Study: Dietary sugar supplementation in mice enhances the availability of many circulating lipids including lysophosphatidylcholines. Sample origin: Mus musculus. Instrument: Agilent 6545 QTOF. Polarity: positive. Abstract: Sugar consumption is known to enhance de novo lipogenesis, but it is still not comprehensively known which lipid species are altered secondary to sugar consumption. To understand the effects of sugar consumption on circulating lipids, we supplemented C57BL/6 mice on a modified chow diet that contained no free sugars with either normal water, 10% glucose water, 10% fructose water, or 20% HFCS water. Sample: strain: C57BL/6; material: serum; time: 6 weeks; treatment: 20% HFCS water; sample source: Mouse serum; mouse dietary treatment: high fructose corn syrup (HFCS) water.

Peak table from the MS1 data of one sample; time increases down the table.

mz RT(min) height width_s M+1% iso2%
250.2 10.22 3.8e2 2 - -
198.2 10.22 3.0e2 6 - -
594.8 10.23 1.8e3 14 - -
280.3 10.23 1.6e3 11 - -
301.2 10.23 7.2e2 9 - -
302.2 10.23 5.9e2 9 - -
278.2 10.23 5.3e2 7 - -
236.9 10.23 5.1e2 10 - -
836.8 10.23 4.8e2 108 - -
760.5 10.23 4.4e2 37 - -
404.4 10.23 4.2e2 3 - -
1122.7 10.23 3.9e2 2 - -
338.3 10.23 3.7e2 6 - -
924.8 10.23 3.5e2 14 - -
262.3 10.24 1.8e3 7 20 -
306.3 10.24 1.0e3 5 - -
748.8 10.24 8.4e2 7 - -
1144.7 10.24 4.4e2 14 - -
279.2 10.24 4.2e2 7 - -
382.4 10.24 2.7e2 3 - -
786.8 10.24 2.4e2 4 - -
408.3 10.25 1.3e3 8 - -
202.9 10.25 1.3e3 28 - -
770.8 10.25 9.4e2 6 - -
1188.7 10.25 2.9e2 5 - -
228.2 10.26 5.2e2 10 - -
214.9 10.26 5.1e2 12 - -
1012.7 10.26 4.1e2 41 - -
257.2 10.27 6.0e2 2 - -
266.2 10.27 3.7e2 5 - -
748.0 10.27 6.3e2 8 - -
523.3 10.28 3.5e2 6 - -
808.8 10.28 3.2e2 8 - -
265.3 10.30 5.5e2 11 - -
747.5 10.32 1.0e3 6 - -
858.7 10.32 3.0e2 16 - -
593.4 10.33 5.2e2 30 - -
527.4 10.33 4.0e2 3 - -
682.0 10.33 3.6e2 5 - -
726.0 10.35 9.7e2 7 - -
725.5 10.36 1.3e3 7 41 -
716.4 10.37 3.1e2 16 - -
672.4 10.40 2.6e2 4 - -
571.9 10.40 2.5e2 3 - -
748.7 10.42 4.6e2 6 - -
473.4 10.42 4.0e2 38 - -
236.9 10.42 2.9e2 4 - -
458.4 10.43 9.1e2 7 - -
408.3 10.44 2.9e2 3 - -
703.5 10.45 1.6e3 6 37 -
704.0 10.46 1.1e3 8 - -
484.4 10.46 3.2e2 4 - -
848.5 10.47 3.8e2 47 - -
456.8 10.47 3.3e2 2 - -
892.5 10.47 2.7e2 3 - -
1012.7 10.48 3.7e2 5 - -
792.8 10.49 6.2e2 14 - -
682.5 10.52 6.7e2 8 - -
682.0 10.53 1.2e3 8 - -
681.5 10.55 1.8e3 7 - -
412.9 10.57 3.6e2 4 - -
592.6 10.57 3.4e2 6 - -
527.9 10.57 2.7e2 4 - -
610.8 10.58 3.1e2 10 - -
619.6 10.59 8.3e2 5 62 -
214.9 10.59 3.9e2 4 - -
593.9 10.59 3.9e2 15 - -
858.7 10.59 3.4e2 11 - -
591.6 10.60 7.4e2 7 - -
632.8 10.60 2.8e2 6 - -
293.3 10.61 3.6e2 5 - -
660.0 10.61 1.5e3 7 - -
527.4 10.61 4.6e2 17 - -
332.3 10.62 4.7e2 9 - -
848.5 10.63 4.1e2 27 - -
563.6 10.65 2.7e2 3 - -
423.3 10.70 7.5e2 6 - -
383.4 10.71 8.2e2 7 - -
236.9 10.72 3.2e2 6 - -
549.9 10.72 2.8e2 3 - -
748.8 10.73 5.3e2 7 - -
484.4 10.73 4.0e2 13 - -
638.5 10.75 6.5e2 8 - -
704.0 10.76 3.5e2 13 - -
725.5 10.77 3.6e2 12 - -
632.8 10.78 3.1e2 8 - -
236.9 10.78 2.7e2 4 - -
792.8 10.79 6.3e2 17 - -
549.9 10.79 4.1e2 7 - -
858.7 10.80 3.0e2 2 - -
616.5 10.80 9.9e2 6 - -
505.4 10.81 3.9e2 12 - -
616.0 10.82 1.7e3 7 - -
1212.9 10.83 2.5e2 4 - -
748.8 10.85 5.7e2 7 - -
412.9 10.85 3.7e2 16 - -
716.4 10.85 3.4e2 13 - -
214.9 10.86 4.1e2 4 - -
703.5 10.87 4.5e2 19 - -
682.7 10.88 3.3e2 5 - -
593.9 10.90 1.6e3 7 - -
1168.9 10.90 3.2e2 4 - -
880.7 10.90 3.1e2 5 - -
660.8 10.92 5.7e2 94 - -
505.4 10.95 3.9e2 6 - -
632.8 10.96 5.0e2 11 - -
610.8 10.96 2.6e2 6 - -
748.8 10.98 4.6e2 17 - -
311.3 10.99 1.5e3 8 - -
1124.8 10.99 5.0e2 7 - -
1012.7 11.00 3.7e2 15 - -
904.7 11.00 2.4e2 5 - -
257.3 11.00 3.8e2 3 - -
299.3 11.01 5.6e2 5 - -
456.8 11.01 3.2e2 12 - -
484.4 11.02 3.8e2 16 - -
505.4 11.02 2.8e2 3 - -
298.3 11.04 1.5e3 8 - -
946.8 11.05 3.2e2 26 - -
682.8 11.05 4.6e2 9 - -
374.3 11.06 3.0e2 3 - -
276.3 11.07 9.0e2 6 - -
412.9 11.07 3.4e2 26 - -
358.3 11.08 3.0e2 4 - -
473.4 11.08 2.9e2 4 - -
319.3 11.09 5.4e2 5 - -
704.5 11.10 2.7e2 6 - -
549.4 11.10 1.7e3 8 32 -
214.9 11.10 3.5e2 10 - -
880.7 11.10 3.3e2 2 - -
1080.8 11.11 6.1e2 7 56 -
412.5 11.11 3.4e2 10 - -
549.9 11.12 1.2e3 7 - -
848.5 11.16 4.4e2 73 - -
628.2 11.19 5.1e2 5 59 -
236.9 11.19 3.1e2 8 - -
582.5 11.21 5.0e2 4 - -
527.4 11.24 1.6e3 8 39 -
527.9 11.24 1.1e3 6 - -
1036.8 11.24 7.2e2 7 53 -
704.5 11.24 3.8e2 6 - -
748.8 11.24 3.6e2 4 - -
440.4 11.24 3.5e2 8 - -
723.6 11.24 5.2e2 7 - -
368.4 11.24 4.1e2 16 - -
1012.7 11.25 4.2e2 7 - -
362.3 11.26 4.4e2 7 - -
456.8 11.26 4.2e2 23 - -
990.7 11.26 3.6e2 17 - -
904.7 11.26 3.4e2 5 - -
214.9 11.27 2.9e2 5 - -
748.8 11.28 4.2e2 4 - -
716.4 11.29 3.6e2 7 - -
401.3 11.29 3.1e2 5 - -
236.9 11.31 3.6e2 6 - -
880.7 11.31 2.4e2 5 - -
505.4 11.32 1.7e3 6 18 -
505.9 11.33 8.6e2 8 - -
992.7 11.35 1.0e3 7 51 -
716.4 11.35 3.7e2 13 - -
860.7 11.35 3.7e2 14 - -
748.8 11.36 3.9e2 3 - -
593.9 11.37 4.4e2 22 - -
816.6 11.37 3.4e2 20 - -
880.7 11.37 3.0e2 5 - -
571.9 11.38 5.0e2 16 - -
440.5 11.39 5.5e2 7 - -
336.3 11.40 1.0e3 9 - -
748.7 11.40 4.6e2 4 - -
224.9 11.40 3.8e2 4 - -
610.8 11.40 2.5e2 5 - -
527.9 11.42 3.3e2 3 - -
948.7 11.44 1.0e3 6 60 -
340.4 11.44 4.9e2 12 - -
654.8 11.44 3.0e2 6 - -
990.7 11.44 3.4e2 10 - -
672.4 11.44 2.8e2 3 - -
483.4 11.45 8.2e2 8 52 -
792.8 11.45 5.4e2 19 - -
440.5 11.45 3.8e2 3 - -
860.7 11.45 3.7e2 9 - -
772.6 11.45 2.8e2 5 - -
478.4 11.46 3.1e2 3 - -
483.9 11.47 5.9e2 7 - -
748.8 11.47 3.9e2 4 - -
440.5 11.49 5.5e2 4 - -
549.9 11.50 3.0e2 2 - -
858.7 11.51 4.0e2 33 - -
892.5 11.51 3.0e2 2 - -
440.5 11.53 6.8e2 6 - -
946.8 11.53 2.4e2 3 - -
456.4 11.53 5.3e2 5 - -
236.9 11.53 3.2e2 5 - -
526.4 11.54 1.1e3 6 46 -
904.7 11.55 1.3e3 6 43 -
461.4 11.55 7.3e2 6 - -
461.3 11.56 3.6e2 2 - -
214.9 11.56 3.1e2 8 - -
540.5 11.57 5.6e2 5 - -
458.4 11.58 1.6e3 6 37 -
